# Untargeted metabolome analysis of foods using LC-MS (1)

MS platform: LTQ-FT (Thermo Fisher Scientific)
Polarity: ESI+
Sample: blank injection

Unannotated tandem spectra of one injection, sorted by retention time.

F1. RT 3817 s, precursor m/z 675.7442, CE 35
658.7411 94
657.1293 100
629.3827 79
623.9160 42
617.5003 92
605.5848 98
600.1636 47
596.1791 39
405.4752 97
357.9988 40

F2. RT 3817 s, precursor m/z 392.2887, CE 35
375.0826 58
374.2775 66
356.1380 25
279.9501 39
279.0322 58
208.0459 20
166.9702 83
149.8978 27
148.9752 100
143.1428 27

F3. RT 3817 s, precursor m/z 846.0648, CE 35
828.6840 36
827.7328 36
648.5534 100
576.9043 13
444.2250 89

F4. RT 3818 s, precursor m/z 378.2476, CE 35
361.1884 35
359.8315 39
342.8793 100
341.2040 20
314.9181 24
288.8056 66
187.8864 28
155.1835 26
146.9774 27
144.9891 20

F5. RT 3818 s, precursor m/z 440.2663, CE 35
423.4633 30
422.2333 100
405.1940 38
404.4747 43
363.9494 25
359.8451 60
350.2923 21
312.1161 23
178.8860 23
130.8889 34

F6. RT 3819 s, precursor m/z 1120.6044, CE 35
1089.5769 55
1085.2666 100
989.7883 47
878.2161 76
439.1762 10

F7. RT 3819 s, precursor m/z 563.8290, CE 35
546.3743 100
531.6438 12
527.7172 83
470.0640 24
414.6824 34

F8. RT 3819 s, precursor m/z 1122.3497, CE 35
1098.9944 19
989.9852 100
890.1115 37
879.0435 38
877.9663 20
790.0786 31
778.0842 23
686.2372 18
656.0150 16
566.1144 12

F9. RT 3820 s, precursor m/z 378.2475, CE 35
361.0053 100
360.1461 98
347.0977 16
342.8685 68
341.7216 22
255.0395 15
166.9201 20
165.1805 15
149.0943 16
146.9499 20

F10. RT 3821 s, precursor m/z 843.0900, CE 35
829.6506 91
510.0487 100

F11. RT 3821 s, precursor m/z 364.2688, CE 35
354.8349 83
346.8708 58
346.1446 100
332.8250 51
328.8981 54
297.0109 50
279.3282 37
217.0565 39
147.1124 47
108.8988 33

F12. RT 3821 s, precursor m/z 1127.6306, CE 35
839.5624 83
597.9768 100

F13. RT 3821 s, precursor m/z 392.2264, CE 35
383.3568 10
375.1619 100
332.0716 18
278.7856 19
262.0022 59
239.2754 47
229.1092 9
168.1613 16
167.0181 48
127.0537 15

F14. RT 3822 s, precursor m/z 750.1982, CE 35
732.3466 40
715.4399 44
714.5726 26
695.7641 100
617.2863 29
616.1533 40
493.8017 43
464.2142 42
284.9848 32
254.8432 40

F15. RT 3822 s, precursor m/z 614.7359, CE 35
597.7399 34
532.9801 37
432.1226 100

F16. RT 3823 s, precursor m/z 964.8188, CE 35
912.6948 61
799.6591 14
597.5882 92
576.9040 55
497.1508 100
323.3022 70
287.8019 44

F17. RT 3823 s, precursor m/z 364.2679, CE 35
347.0551 21
346.1324 100
328.9592 33
303.0579 35
276.1530 20
255.1646 18
241.1101 7
176.9595 8
151.1440 27
128.9945 13

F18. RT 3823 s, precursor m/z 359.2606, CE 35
341.2489 100
323.2938 27
315.2794 6
310.1788 16
299.8305 5
296.7568 12
251.2062 6
201.0815 4
198.1217 5
191.0355 7

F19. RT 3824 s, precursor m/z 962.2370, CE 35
944.0130 67
917.6722 34
914.5450 42
908.2654 39
862.5052 43
846.1668 100
611.3252 27
472.1097 23

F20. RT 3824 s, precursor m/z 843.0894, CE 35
834.3571 64
824.7101 14
822.7020 14
815.5963 100
774.5409 21
757.1618 36
734.8625 22
708.2678 6
627.8755 36
476.7457 5

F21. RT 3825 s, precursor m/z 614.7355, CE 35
600.4630 35
597.5118 100
596.3909 90
593.9462 23
571.9970 32
544.3578 71
511.7664 29
479.9551 18
371.2974 83
370.0793 25

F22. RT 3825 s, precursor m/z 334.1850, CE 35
303.2114 58
298.7654 39
287.0554 34
285.0393 35
266.8389 33
235.2354 89
170.9587 47
167.0135 100
148.9221 67
101.0221 98

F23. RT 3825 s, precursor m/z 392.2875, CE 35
348.0392 88
343.1817 100
280.2829 68
278.7736 95
248.7177 57
191.9645 53
169.9843 46
167.7916 39
149.8954 47
148.9520 89

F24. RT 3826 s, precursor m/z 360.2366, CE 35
343.0971 42
342.2598 100
328.9044 28
325.2825 29
323.9887 9
311.1005 14
307.2605 20
289.2890 28
249.1170 12
236.9140 10

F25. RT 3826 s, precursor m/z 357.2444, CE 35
339.2322 100
338.3643 6
316.0173 2
311.1115 2
257.1225 3
245.1704 4

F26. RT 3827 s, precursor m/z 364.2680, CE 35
347.1712 51
346.2856 100
341.0293 22
333.0214 14
329.4086 12
282.1165 12
241.2545 17
162.1991 10
133.0847 8
122.9410 11

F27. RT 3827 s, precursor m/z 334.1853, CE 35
328.8685 29
317.2856 34
311.1644 47
289.2008 38
284.8635 25
271.2604 28
260.1307 46
186.9502 97
169.0919 100
155.1754 38

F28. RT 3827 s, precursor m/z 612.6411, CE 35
584.2775 100
525.3868 64
520.1672 34
317.2560 39
309.7266 70
302.0856 74
189.1903 84

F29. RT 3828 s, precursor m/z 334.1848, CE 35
320.2700 12
316.6998 100
298.9557 26
289.6927 13
285.3276 24
256.9514 12
226.9831 16
166.8657 21
149.1136 20
115.0637 17

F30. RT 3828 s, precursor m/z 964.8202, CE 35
954.8109 19
946.7226 58
937.3979 81
928.1968 27
801.0446 100
399.0502 9

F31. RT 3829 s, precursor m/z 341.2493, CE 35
324.1381 5
323.3039 100
307.3351 6
292.0527 9
250.3155 5
247.1270 9
233.2153 4
216.9992 4
214.7500 5
187.2247 5

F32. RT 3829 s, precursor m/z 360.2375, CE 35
343.1084 54
342.3226 100
324.9785 39
301.8170 23
289.3079 29
251.1537 13
235.2356 30
203.2037 12
199.0204 13
193.1241 22

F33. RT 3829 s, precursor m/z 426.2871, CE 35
409.4372 26
408.3696 100
397.9967 11
397.3195 10
384.9928 15
364.2080 9
324.7261 16
193.1661 15
168.9591 18
154.9705 10

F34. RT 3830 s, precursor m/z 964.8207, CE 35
928.9420 100
912.7590 72
836.8533 59
799.0253 87

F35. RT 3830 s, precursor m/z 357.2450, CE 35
339.2045 100
321.3825 9
315.9464 4
244.9733 3

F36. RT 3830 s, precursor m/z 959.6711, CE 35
951.1307 37
941.4039 100
923.3066 76
862.6940 59
715.9654 100
535.3329 83

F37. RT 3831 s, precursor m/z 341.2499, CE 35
332.8158 5
323.3563 100
305.1025 6
299.2983 2
295.1072 7
281.1702 2
205.9115 2
174.9564 4

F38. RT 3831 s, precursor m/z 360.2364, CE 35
342.1054 100
324.7490 69
307.1947 26
289.1591 16
271.1900 14
243.1385 13
241.1595 12
236.0398 12
225.1015 17
143.1482 15

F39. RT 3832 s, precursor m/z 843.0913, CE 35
824.7332 61
807.7054 21
806.3231 66
796.1113 100
641.2339 31
481.4344 34

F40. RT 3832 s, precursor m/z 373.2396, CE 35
364.2668 12
356.3259 17
355.1674 100
345.1460 15
343.3104 13
337.2425 21
332.2527 21
310.9628 10
279.3273 11
173.0189 9

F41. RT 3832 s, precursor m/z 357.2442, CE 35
340.2789 3
339.3313 100
338.7123 14
320.8091 3
316.0017 2
290.1091 3
263.2927 10
241.2788 2
191.1284 3
175.1528 3

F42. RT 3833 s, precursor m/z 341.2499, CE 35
323.2762 100
300.6905 9
270.9121 5
253.2966 5
247.0843 7
199.1942 5
173.0005 6
146.9592 6
123.0058 5
109.1221 5

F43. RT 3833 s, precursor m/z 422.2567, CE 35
412.8136 74
404.1864 100
375.7983 34
364.4258 27
337.1201 59
333.2529 46
325.1491 36
297.2844 42
279.1445 46
261.0984 45

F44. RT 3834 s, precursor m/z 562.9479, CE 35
553.5939 41
545.4164 100
544.3423 42
516.6232 42
431.5092 63
417.3073 36
412.5012 74
369.3565 31
314.3553 12
241.9514 48

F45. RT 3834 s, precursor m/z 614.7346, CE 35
595.8771 46
582.4100 100
578.2789 40
575.8793 41
555.3300 23
551.8666 50
426.1564 50
414.1288 69
396.1293 13
371.2657 23

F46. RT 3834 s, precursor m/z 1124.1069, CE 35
1101.3823 100
992.1863 42
959.5564 17
657.9034 10

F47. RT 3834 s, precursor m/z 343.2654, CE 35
325.2511 100
307.1521 8
301.1317 6
296.8283 2
205.1501 2
195.0150 2

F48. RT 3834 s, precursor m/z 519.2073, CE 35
501.6615 100
484.0596 19
482.8961 28
454.9630 23
423.5181 39
379.4062 29
327.1764 73
296.9126 26
271.2201 18
235.2675 28

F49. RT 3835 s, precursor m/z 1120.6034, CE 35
1100.9000 60
1057.3787 100
990.0918 50
919.9673 22
678.1450 51
554.1746 42
347.6865 74

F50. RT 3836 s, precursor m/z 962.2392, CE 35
938.1293 100
903.2275 45
898.1331 37
788.4075 14
583.2739 15

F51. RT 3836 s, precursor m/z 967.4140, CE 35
937.2681 45
911.3901 33
908.3060 41
828.9985 100
820.4013 99

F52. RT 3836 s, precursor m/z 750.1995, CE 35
704.2379 100

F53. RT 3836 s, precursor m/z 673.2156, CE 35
655.4968 28
653.1125 34
644.6354 19
637.1259 57
621.8061 100
587.6320 50
574.9317 71
484.8881 34

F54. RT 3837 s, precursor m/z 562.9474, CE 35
554.2595 44
545.1153 100
541.9418 30
532.9996 22
516.9395 41
513.0536 71
507.1391 27
495.2171 27
379.3226 41
326.0617 41

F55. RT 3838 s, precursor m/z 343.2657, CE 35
325.8546 6
325.1813 100
309.3440 2
308.1141 4
307.2939 5

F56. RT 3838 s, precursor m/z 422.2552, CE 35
405.1820 65
404.4131 91
387.0463 91
369.0119 78
337.3522 88
311.1652 68
309.0961 51
264.9945 100
258.8885 76
203.1802 63

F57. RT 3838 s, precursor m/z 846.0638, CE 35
810.1102 37
800.1383 28
773.4750 73
771.8637 100
744.2703 69
512.5862 62
345.6595 35

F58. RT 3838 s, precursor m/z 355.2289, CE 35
345.9966 7
338.3229 5
337.3123 100
331.7022 6
327.0349 6
313.8032 49
311.2512 6
309.3056 5
243.2512 5
201.0400 8

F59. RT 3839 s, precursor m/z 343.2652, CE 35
325.9557 3
325.2252 100
307.2108 4

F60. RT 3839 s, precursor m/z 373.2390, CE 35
355.3302 100
354.1792 4
337.1523 21
335.2931 16
281.3268 24
270.9622 6
266.0236 12
243.2484 5
205.0797 6
153.1809 7

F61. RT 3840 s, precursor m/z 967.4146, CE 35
922.0988 16
713.3666 100
493.5416 11

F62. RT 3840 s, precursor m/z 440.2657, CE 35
430.6900 68
422.2077 87
421.3372 100
417.9051 64
404.7636 37
399.2385 95
315.6886 57
296.2730 52
255.2763 37
180.8128 35

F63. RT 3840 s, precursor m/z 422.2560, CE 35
405.4167 14
404.4758 100
387.2501 25
381.0356 22
369.4102 19
337.3680 37
296.9604 11
283.0349 23
240.1310 12
207.1623 12

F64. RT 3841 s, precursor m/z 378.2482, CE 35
360.1895 100
343.2228 53
341.7282 44
233.1151 41
195.0428 64
184.9258 29
173.1611 35
165.1391 55
145.1306 40
130.8969 61

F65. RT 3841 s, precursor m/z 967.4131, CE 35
932.2433 100
857.4897 28
386.4204 20

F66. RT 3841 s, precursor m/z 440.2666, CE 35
430.9799 11
422.1504 100
421.2580 38
396.7296 22
394.1626 29
388.2951 11
386.9607 18
353.1358 26
241.2864 18
183.1339 14

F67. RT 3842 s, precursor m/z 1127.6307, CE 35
1108.0917 100
1077.6277 38

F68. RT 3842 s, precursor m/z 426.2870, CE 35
408.3045 100
391.0469 25
375.0482 12
340.2175 21
339.3535 67
252.8082 25
248.9837 41
245.2375 65
211.2291 31
135.1395 21

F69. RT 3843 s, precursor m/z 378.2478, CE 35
361.8609 21
361.0040 55
360.1806 100
343.1032 58
342.3804 61
216.8663 15
191.0974 25
161.2003 26
147.1382 17
144.8805 28

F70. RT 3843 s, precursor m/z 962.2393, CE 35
944.0088 100
941.9495 23
908.3453 51
881.3649 35
853.7031 31
848.3498 21
641.7946 18
554.7869 34
484.5208 4
415.1213 11

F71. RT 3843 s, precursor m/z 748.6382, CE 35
658.1591 18
623.5142 9
615.7318 41
560.3442 100
363.1265 69

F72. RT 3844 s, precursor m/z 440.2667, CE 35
423.2522 20
422.1776 100
421.1530 20
400.7994 12
399.3602 7
380.8430 10
375.8032 15
362.2746 11
197.0885 10
186.9314 9

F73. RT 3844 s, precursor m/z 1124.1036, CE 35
1034.2970 15
991.5479 31
730.3258 100

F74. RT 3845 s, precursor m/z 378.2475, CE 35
361.3084 28
360.4150 97
347.1643 13
342.8273 100
289.1844 20
273.1465 16
214.9782 13
178.9742 23
153.0716 18
127.1162 27

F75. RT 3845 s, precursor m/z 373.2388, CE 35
356.0141 33
355.2485 100
354.3623 15
327.9990 22
327.2556 27
326.0524 12
315.2560 11
186.8810 15
143.0181 15
132.9577 9

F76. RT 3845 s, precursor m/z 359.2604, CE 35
341.2423 100
332.0325 4
324.9105 4
323.1648 22
310.1755 4
290.9318 4
265.2949 12
217.0231 3
209.0691 2
136.1813 3

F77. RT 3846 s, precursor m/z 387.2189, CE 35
370.1750 8
369.1621 100
351.2607 27
346.0069 12
323.2317 11
295.1342 7
271.2806 7
255.2533 6
227.0949 22
210.8643 9

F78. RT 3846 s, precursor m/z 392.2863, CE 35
374.9594 39
374.1076 59
357.1722 38
356.3236 27
279.8891 44
261.9113 27
260.8034 26
249.0913 17
166.7934 53
148.9129 100

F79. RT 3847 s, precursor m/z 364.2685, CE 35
346.2546 95
328.7060 91
314.8195 49
306.2828 72
305.3708 43
275.2283 100
228.8217 53
189.1221 48
142.0320 47
135.0334 62

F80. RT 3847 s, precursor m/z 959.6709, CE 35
941.8718 71
905.1385 24
897.1251 50
876.7305 34
807.6193 100
785.0768 74
542.1451 52

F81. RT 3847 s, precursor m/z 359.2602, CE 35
341.2057 100
338.8336 6
327.2241 5
313.0541 18
302.3055 3
265.0554 4
255.2238 4
251.1260 9

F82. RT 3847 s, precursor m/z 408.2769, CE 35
391.1425 98
390.3262 100
376.3545 14
359.0019 45
356.9626 20
352.0562 25
345.2027 26
337.3365 22
169.1521 18
157.1385 16

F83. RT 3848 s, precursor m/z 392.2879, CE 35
373.9877 99
361.1004 16
357.3080 38
280.1981 100
237.0891 15
211.0816 13
201.1088 19
195.0151 20
149.8126 19
148.9395 59

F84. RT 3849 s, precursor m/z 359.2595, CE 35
342.0530 6
341.3195 100
323.2013 12
316.1782 4
313.3777 4
265.3221 7
251.1935 9
233.1948 2

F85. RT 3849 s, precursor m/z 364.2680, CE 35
347.3049 20
346.3644 100
332.8599 29
277.2158 15
270.7176 14
256.7543 19
253.2891 14
156.8476 14
121.1030 20
105.1057 13

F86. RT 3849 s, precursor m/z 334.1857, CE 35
317.0793 100
315.8445 46
298.2293 42
290.0497 23
288.1587 54
285.0078 25
229.1355 23
148.8761 31
138.8737 24
113.0205 60

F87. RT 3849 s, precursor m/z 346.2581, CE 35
329.0575 100
327.7847 47
296.9099 81
283.0993 30
279.0941 63
275.2763 29
268.8415 33
253.2395 30
215.0432 23
168.9560 33

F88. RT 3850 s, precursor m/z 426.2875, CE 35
417.3369 28
409.3903 41
407.8506 100
394.8217 21
390.3947 20
383.2605 21
381.3134 20
380.1481 31
319.2826 25
278.8619 24

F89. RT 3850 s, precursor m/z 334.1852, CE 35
316.9901 100
315.9879 11
288.2657 33
285.3386 14
270.2814 28
170.8936 49
156.9280 34
149.1457 33
112.8986 37
99.0389 6

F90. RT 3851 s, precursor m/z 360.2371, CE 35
343.0123 60
342.2583 100
341.3617 24
324.6854 48
311.1806 17
289.1727 37
251.1207 14
247.1684 10
206.9533 19
165.1930 12

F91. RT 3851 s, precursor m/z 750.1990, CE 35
704.3771 13
696.0640 100
624.9719 64
612.1163 27
609.2422 22

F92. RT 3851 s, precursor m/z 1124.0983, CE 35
1097.3927 100
967.3794 71
778.7472 99

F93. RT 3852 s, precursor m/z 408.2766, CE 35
392.3940 30
391.3653 100
389.2202 28
372.0400 62
366.6629 29
361.8770 40
359.3107 51
240.1101 17
158.9880 16
135.9897 23

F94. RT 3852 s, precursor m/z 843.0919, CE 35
825.2106 36
824.5345 37
818.2900 48
789.5032 15
761.5968 18
736.9018 26
727.0148 17
678.6296 21
673.8198 100
430.8104 13

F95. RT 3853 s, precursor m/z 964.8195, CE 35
947.5691 33
940.9665 64
724.9290 100
708.3272 12
505.3317 48

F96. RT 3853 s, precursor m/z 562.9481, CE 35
545.2565 87
544.3649 89
526.8550 96
519.0494 58
470.4243 73
445.2394 55
404.4492 100
313.3415 34
310.0965 50
275.0328 39

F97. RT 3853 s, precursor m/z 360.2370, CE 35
343.1832 70
342.0356 100
325.2654 31
311.0678 32
307.2117 12
297.0453 9
289.0739 39
280.8872 9
251.2217 20
180.0624 10

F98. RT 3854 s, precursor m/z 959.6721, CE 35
941.6433 43
923.1517 86
877.3878 43
856.0919 32
836.5082 46
829.1768 90
626.3115 100
538.5499 59
512.6523 61
270.1533 75

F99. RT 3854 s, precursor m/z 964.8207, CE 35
948.6246 45
859.3204 100
332.3479 17
289.3091 51

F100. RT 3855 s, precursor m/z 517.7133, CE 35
499.1987 100
474.3936 17
472.5471 15
457.2993 58
449.8201 16
443.4557 26
436.7012 26
430.0199 12
265.0162 10
252.1453 14
